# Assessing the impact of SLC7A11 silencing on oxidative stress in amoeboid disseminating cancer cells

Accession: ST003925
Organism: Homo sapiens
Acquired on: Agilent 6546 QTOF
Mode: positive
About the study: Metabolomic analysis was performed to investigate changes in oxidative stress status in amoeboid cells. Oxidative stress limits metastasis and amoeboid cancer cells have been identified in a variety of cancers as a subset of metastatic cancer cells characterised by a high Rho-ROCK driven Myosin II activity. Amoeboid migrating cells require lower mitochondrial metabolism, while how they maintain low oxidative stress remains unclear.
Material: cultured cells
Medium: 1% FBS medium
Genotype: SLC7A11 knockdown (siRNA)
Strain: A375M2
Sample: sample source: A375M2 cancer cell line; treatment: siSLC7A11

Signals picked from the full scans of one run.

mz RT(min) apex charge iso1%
223.062 15.86 5.1e3 - -
207.031 15.86 4.8e3 - -
280.262 15.88 9.0e3 - -
315.298 15.89 1.3e4 1 29
225.194 15.93 6.5e3 - -
391.207 15.93 5.2e3 - -
611.241 15.94 7.2e3 1 45
773.269 15.94 6.0e3 1 38
270.277 15.96 7.4e3 - -
348.323 15.96 5.3e3 - -
467.156 15.98 9.5e3 1 29
272.257 16.01 1.3e4 1 17
244.225 16.01 6.0e3 - -
102.090 16.03 1.3e4 - -
329.314 16.04 9.9e3 - -
342.384 16.04 8.0e3 - -
389.180 16.04 7.0e3 - -
402.319 16.06 1.8e4 1 27
563.373 16.06 1.5e4 1 31
341.387 16.06 1.4e4 - -
288.287 16.06 7.2e3 - -
296.181 16.06 6.3e3 - -
202.923 16.08 1.1e4 - -
265.103 16.08 7.7e3 - -
555.597 16.09 4.9e3 - -
337.319 16.11 1.9e4 1 26
381.186 16.11 9.9e3 1 23
664.196 16.11 7.8e3 1 55
278.254 16.11 7.0e3 - -
410.371 16.16 1.2e4 1 43
228.267 16.16 5.6e3 - -
346.307 16.16 4.8e3 - -
774.280 16.18 6.9e3 - -
309.082 16.19 9.1e3 1 21
342.371 16.21 1.6e4 - -
214.927 16.21 6.1e3 - -
389.280 16.21 5.5e3 - -
337.124 16.23 9.2e3 1 24
270.277 16.24 2.4e4 1 17
326.376 16.24 2.2e4 1 26
538.249 16.24 1.8e4 1 33
380.324 16.28 6.5e3 - -
455.222 16.29 2.4e4 1 28
434.332 16.29 2.4e4 1 24
271.186 16.29 2.1e4 1 21
628.197 16.29 7.9e3 1 45
435.206 16.29 5.9e3 - -
486.164 16.31 1.1e4 1 37
317.151 16.31 1.1e4 - -
283.273 16.31 7.8e3 - -
502.141 16.31 5.5e3 - -
789.242 16.31 5.3e3 1 53
249.156 16.33 5.5e3 - -
417.280 16.34 5.9e3 - -
310.157 16.36 1.4e4 1 16
340.355 16.38 1.9e4 1 31
302.303 16.38 8.3e3 - -
348.324 16.38 6.2e3 - -
348.849 16.38 4.9e3 - -
355.330 16.39 2.0e4 1 32
316.319 16.39 5.5e3 - -
369.343 16.41 8.4e3 - -
329.314 16.41 7.8e3 - -
228.267 16.41 5.5e3 - -
390.307 16.43 2.2e4 1 27
277.178 16.43 1.9e4 1 24
351.297 16.43 9.6e3 - -
323.268 16.43 5.7e3 - -
346.308 16.43 5.5e3 - -
183.112 16.43 5.1e3 - -
339.152 16.44 2.0e4 1 22
554.594 16.44 8.7e3 - -
262.142 16.44 8.6e3 - -
627.646 16.44 6.9e3 - -
313.320 16.44 6.8e3 1 31
258.278 16.44 5.6e3 - -
325.102 16.44 5.3e3 - -
342.371 16.46 1.3e4 - -
649.628 16.46 6.7e3 1 48
418.878 16.46 6.0e3 - -
760.578 16.46 4.9e3 - -
107.085 16.48 5.5e3 - -
648.223 16.49 6.1e3 - -
462.840 16.51 5.1e3 - -
301.254 16.53 1.2e4 1 28
369.346 16.53 4.9e3 - -
272.293 16.54 9.3e3 - -
649.632 16.54 4.9e3 1 38
475.322 16.56 6.9e3 - -
628.198 16.56 5.1e3 - -
773.270 16.58 6.6e3 - -
282.277 16.61 7.2e3 - -
372.363 16.61 5.5e3 - -
482.392 16.63 2.2e4 - -
419.238 16.63 8.2e3 - -
437.190 16.63 6.6e3 - -
453.164 16.63 5.8e3 - -
504.374 16.64 1.4e4 1 34
489.300 16.64 1.1e4 1 35
409.144 16.64 9.3e3 - -
